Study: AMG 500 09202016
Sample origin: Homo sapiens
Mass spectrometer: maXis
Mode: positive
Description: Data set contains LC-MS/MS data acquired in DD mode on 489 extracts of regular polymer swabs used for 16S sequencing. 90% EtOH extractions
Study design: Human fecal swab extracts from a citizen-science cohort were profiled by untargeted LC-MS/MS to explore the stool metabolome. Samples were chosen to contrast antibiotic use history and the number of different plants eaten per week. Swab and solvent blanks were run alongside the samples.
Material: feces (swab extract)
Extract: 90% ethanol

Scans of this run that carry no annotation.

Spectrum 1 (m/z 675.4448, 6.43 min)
m/e: 95.087,117.091,121.101,123.115,175.129,233.177,311.297,514.491,673.451,675.444
intensity: 2,9,3,3,4,2,3,2,65,100

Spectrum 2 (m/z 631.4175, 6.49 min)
m/e: 87.040,117.070,242.102,284.156,311.291,326.160,568.412,571.417,629.421,631.419
intensity: 1,1,2,1,2,1,2,2,34,100

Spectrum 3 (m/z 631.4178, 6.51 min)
m/e: 87.044,243.116,311.290,414.237,456.295,568.432,569.429,592.258,629.423,631.418
intensity: 2,2,3,1,2,3,2,1,52,100

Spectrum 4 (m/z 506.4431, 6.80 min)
m/e: 117.090,149.142,311.296,312.297,332.949,387.017,397.382,461.382,463.411,506.436
intensity: 7,9,100,42,7,7,9,13,7,18

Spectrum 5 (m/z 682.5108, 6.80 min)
m/e: 87.044,89.058,133.084,156.102,175.138,311.294,312.298,313.298,539.532,682.508
intensity: 22,4,3,2,2,100,16,3,2,12

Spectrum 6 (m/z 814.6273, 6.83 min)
m/e: 89.059,133.087,177.113,339.325,340.330,341.322,507.272,797.602,798.606,814.627
intensity: 8,8,6,100,23,2,3,9,5,41

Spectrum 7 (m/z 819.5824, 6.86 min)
m/e: 129.067,215.125,339.322,340.330,341.335,507.270,815.630,816.624,817.566,819.580
intensity: 1,1,3,4,1,1,1,1,1,100

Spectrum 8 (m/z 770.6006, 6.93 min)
m/e: 89.062,117.090,131.083,133.087,221.140,339.326,340.332,471.415,753.575,770.600
intensity: 8,4,4,9,5,100,13,4,8,37

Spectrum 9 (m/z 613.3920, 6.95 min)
m/e: 91.054,95.085,121.103,311.298,372.373,541.371,542.377,543.402,611.438,613.392
intensity: 2,4,2,3,2,25,11,2,2,100

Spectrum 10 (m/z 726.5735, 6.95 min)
m/e: 89.060,133.087,339.326,340.328,341.333,709.548,710.551,723.503,724.504,726.574
intensity: 7,4,100,26,4,9,7,9,3,20

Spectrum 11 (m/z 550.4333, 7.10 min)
m/e: 179.120,225.122,243.130,311.294,312.297,313.302,550.438
intensity: 2,3,3,100,16,2,3

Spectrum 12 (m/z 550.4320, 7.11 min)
m/e: 95.087,151.123,197.126,225.124,283.264,311.294,312.299,337.252,550.436
intensity: 3,2,2,5,4,100,21,3,3

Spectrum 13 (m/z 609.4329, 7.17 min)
m/e: 117.090,175.133,311.294,322.164,323.174,339.327,434.291,606.442,607.421,609.435
intensity: 5,3,4,4,4,4,4,7,25,100

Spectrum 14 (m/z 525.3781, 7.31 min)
m/e: 183.104,325.289,345.346,405.345,462.371,508.472,522.255,522.389,523.385,525.376
intensity: 2,2,4,2,3,2,2,8,3,100

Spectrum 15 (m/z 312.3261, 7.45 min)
m/e: 109.098,130.124,131.089,133.083,195.003,247.889,308.212,309.239,310.139,312.328
intensity: 4,4,10,4,4,4,8,5,4,100

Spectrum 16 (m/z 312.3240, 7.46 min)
m/e: 81.070,123.118,130.069,144.129,145.097,173.133,211.145,250.164,310.318,312.326
intensity: 8,5,8,5,6,7,7,7,8,100

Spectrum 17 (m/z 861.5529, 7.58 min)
m/e: 149.059,163.112,219.175,415.176,471.239,527.301,528.302,581.235,637.301,675.354
intensity: 14,100,32,51,50,55,19,26,26,14

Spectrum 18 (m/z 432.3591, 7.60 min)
m/e: 98.984,116.994,151.075,152.082,164.083,189.092,191.107,192.108,430.377,432.359
intensity: 100,8,9,4,14,4,47,4,3,17

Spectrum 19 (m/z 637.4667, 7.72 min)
m/e: 98.983,121.086,237.220,283.268,311.294,367.369,401.433,634.449,635.456,637.467
intensity: 8,7,7,16,19,7,7,6,34,100

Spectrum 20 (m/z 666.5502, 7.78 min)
m/e: 309.280,311.294,367.357,368.363,380.208,649.537,663.490,664.478,664.623,666.546
intensity: 12,10,100,22,5,6,25,17,7,16

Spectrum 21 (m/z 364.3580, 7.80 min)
m/e: 79.055,94.063,168.136,192.090,349.336,362.298,364.354
intensity: 9,11,11,8,6,13,100

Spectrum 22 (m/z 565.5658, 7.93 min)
m/e: 281.295,282.279,283.281,299.307,309.328,310.311,311.313,327.337,368.359,565.569
intensity: 20,100,26,46,25,91,29,49,15,97

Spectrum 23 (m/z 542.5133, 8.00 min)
m/e: 97.100,142.026,252.270,270.282,284.290,506.487,524.503,525.511,539.426,542.516
intensity: 17,37,17,26,18,18,100,58,15,83

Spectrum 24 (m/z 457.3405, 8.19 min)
m/e: 187.034,195.061,211.100,231.098,243.215,257.126,275.230,413.108,454.342,457.341
intensity: 16,10,11,11,13,10,11,10,14,100

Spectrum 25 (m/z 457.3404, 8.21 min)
m/e: 142.092,145.103,176.055,179.088,187.037,239.255,276.275,314.280,345.332,457.340
intensity: 13,8,8,9,8,7,8,14,9,100

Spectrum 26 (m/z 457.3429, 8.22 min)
m/e: 170.162,171.078,175.094,184.132,226.172,301.240,341.203,436.419,455.349,457.338
intensity: 12,10,15,11,7,10,8,9,20,100

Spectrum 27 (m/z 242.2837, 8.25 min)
m/e: 115.108,121.073,125.097,242.287
intensity: 12,7,17,100

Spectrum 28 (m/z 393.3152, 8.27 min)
m/e: 149.019,196.124,197.133,211.143,213.124,251.182,253.158,268.177,269.185,393.312
intensity: 29,17,17,19,14,14,33,28,15,100

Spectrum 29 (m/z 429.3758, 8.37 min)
m/e: 135.114,151.075,163.117,165.090,167.071,177.092,203.106,427.295,427.388,429.375
intensity: 15,20,19,66,14,15,16,16,19,100

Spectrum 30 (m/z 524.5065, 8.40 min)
m/e: 82.065,160.075,252.266,264.267,265.272,282.277,476.489,488.479,506.492,507.497
intensity: 5,6,6,100,22,9,3,6,23,12

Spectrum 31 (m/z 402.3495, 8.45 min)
m/e: 109.066,136.052,137.059,138.067,150.069,151.073,163.075,177.090,191.109,402.349
intensity: 6,15,56,14,8,3,9,33,7,100

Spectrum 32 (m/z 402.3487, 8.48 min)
m/e: 109.063,121.064,136.051,137.059,138.067,150.067,163.074,177.091,191.108,402.349
intensity: 2,2,5,27,11,4,4,15,4,100

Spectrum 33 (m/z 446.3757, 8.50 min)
m/e: 98.985,139.074,165.089,203.107,204.113,205.124,221.121,428.361,429.375,446.372
intensity: 38,34,48,45,25,25,26,100,23,43

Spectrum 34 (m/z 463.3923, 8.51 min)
m/e: 85.098,98.983,116.995,153.056,177.084,266.996,311.295,417.339,461.385,463.393
intensity: 7,100,17,7,2,2,3,8,10,10

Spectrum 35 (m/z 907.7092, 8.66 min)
m/e: 227.201,255.232,256.235,283.263,284.266,285.268,311.295,312.298
intensity: 10,100,18,98,17,2,11,2

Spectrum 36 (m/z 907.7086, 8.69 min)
m/e: 227.200,228.202,255.232,256.236,283.263,284.265,285.269,311.294,312.298,327.288
intensity: 37,7,100,10,84,16,2,34,10,2

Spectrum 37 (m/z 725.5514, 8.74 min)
m/e: 89.059,97.103,151.102,228.206,233.178,255.225,283.258,311.297,441.276,725.553
intensity: 3,1,1,1,2,1,3,5,1,100

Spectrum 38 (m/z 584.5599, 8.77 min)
m/e: 83.086,268.299,280.301,281.305,298.310,548.534,564.535,566.552,567.554,584.564
intensity: 15,14,42,12,59,26,15,100,46,94

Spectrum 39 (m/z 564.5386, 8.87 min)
m/e: 252.270,264.269,265.273,282.276,283.285,310.316,311.308,528.510,546.527,547.528
intensity: 9,100,15,10,4,3,2,7,39,11

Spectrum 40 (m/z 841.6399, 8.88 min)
m/e: 117.091,255.233,256.236,283.263,284.268,311.293,837.687,838.688,839.693,841.639
intensity: 1,5,3,5,3,1,4,2,1,100

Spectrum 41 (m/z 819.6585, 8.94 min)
m/e: 227.201,228.204,255.232,256.236,283.263,284.267,311.295,312.298
intensity: 30,5,90,13,100,12,27,8

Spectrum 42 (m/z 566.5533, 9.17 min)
m/e: 254.285,266.286,284.294,285.301,302.305,310.308,548.542,549.545,550.540,566.552
intensity: 8,18,47,9,17,16,100,36,9,39

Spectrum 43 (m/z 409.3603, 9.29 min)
m/e: 98.983,106.062,187.123,188.125,199.122,200.124,204.139,213.140,339.235,409.360
intensity: 7,8,80,18,11,8,8,15,8,100

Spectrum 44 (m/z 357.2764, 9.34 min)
m/e: 95.084,109.100,119.085,135.116,161.130,201.165,235.168,275.202,311.273,339.275
intensity: 23,42,39,100,38,30,37,25,22,26

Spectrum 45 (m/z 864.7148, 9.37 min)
m/e: 255.233,256.233,283.263,284.267,311.294,312.297,864.715
intensity: 15,3,100,21,15,4,30

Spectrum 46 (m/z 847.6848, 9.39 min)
m/e: 255.232,283.263,284.266,285.269,311.294,312.299
intensity: 14,100,19,2,15,2

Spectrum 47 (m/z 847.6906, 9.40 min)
m/e: 255.231,283.264,284.267,311.296
intensity: 11,100,20,15

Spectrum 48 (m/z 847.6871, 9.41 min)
m/e: 255.231,283.263,284.269,285.270,311.294
intensity: 18,100,19,3,15

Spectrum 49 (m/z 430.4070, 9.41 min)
m/e: 81.069,83.085,95.091,97.101,133.102,165.093,215.184,319.306,427.391,430.406
intensity: 10,5,7,5,18,42,8,5,6,100

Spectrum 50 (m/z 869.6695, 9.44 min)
m/e: 255.233,256.231,283.263,284.266,311.292,312.292,613.427,865.719,866.729,869.670
intensity: 1,1,5,3,1,1,1,3,1,100

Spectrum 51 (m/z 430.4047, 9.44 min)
m/e: 98.985,107.083,165.089,166.095,167.074,190.169,205.124,428.398,428.902,430.403
intensity: 9,3,49,7,7,5,4,4,4,100

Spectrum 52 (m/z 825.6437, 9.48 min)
m/e: 255.231,283.263,284.270,311.296,610.459,821.685,822.202,822.690,823.725,825.642
intensity: 1,5,3,1,1,3,1,4,1,100

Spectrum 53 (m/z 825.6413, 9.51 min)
m/e: 283.264,284.265,569.398,821.694,822.684,825.642
intensity: 2,1,1,2,1,100

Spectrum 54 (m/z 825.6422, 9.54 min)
m/e: 283.263,284.263,821.684,822.698,825.641
intensity: 2,1,1,1,100

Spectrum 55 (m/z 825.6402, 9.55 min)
m/e: 283.267,284.266,311.295,312.300,569.394,569.434,570.396,821.695,825.641
intensity: 3,2,1,1,1,1,1,2,100

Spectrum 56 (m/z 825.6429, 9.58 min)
m/e: 283.262,284.267,311.292,821.700,822.694,825.641
intensity: 3,1,1,1,1,100

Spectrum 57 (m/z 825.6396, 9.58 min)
m/e: 256.236,283.263,284.263,285.270,312.300,541.375,569.405,821.684,822.682,825.640
intensity: 2,3,2,2,1,1,1,2,1,100

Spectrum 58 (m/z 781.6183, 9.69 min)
m/e: 135.113,255.232,284.266,497.342,525.174,525.378,778.686,781.617
intensity: 1,1,1,1,1,1,1,100

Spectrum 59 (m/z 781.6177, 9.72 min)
m/e: 199.048,283.264,284.262,285.272,309.286,525.365,528.875,553.401,591.549,781.617
intensity: 1,3,1,1,1,1,1,1,1,100

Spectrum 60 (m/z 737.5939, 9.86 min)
m/e: 95.050,283.249,309.281,338.314,480.367,732.217,733.405,734.656,735.458,737.594
intensity: 1,1,1,1,1,1,1,1,2,100
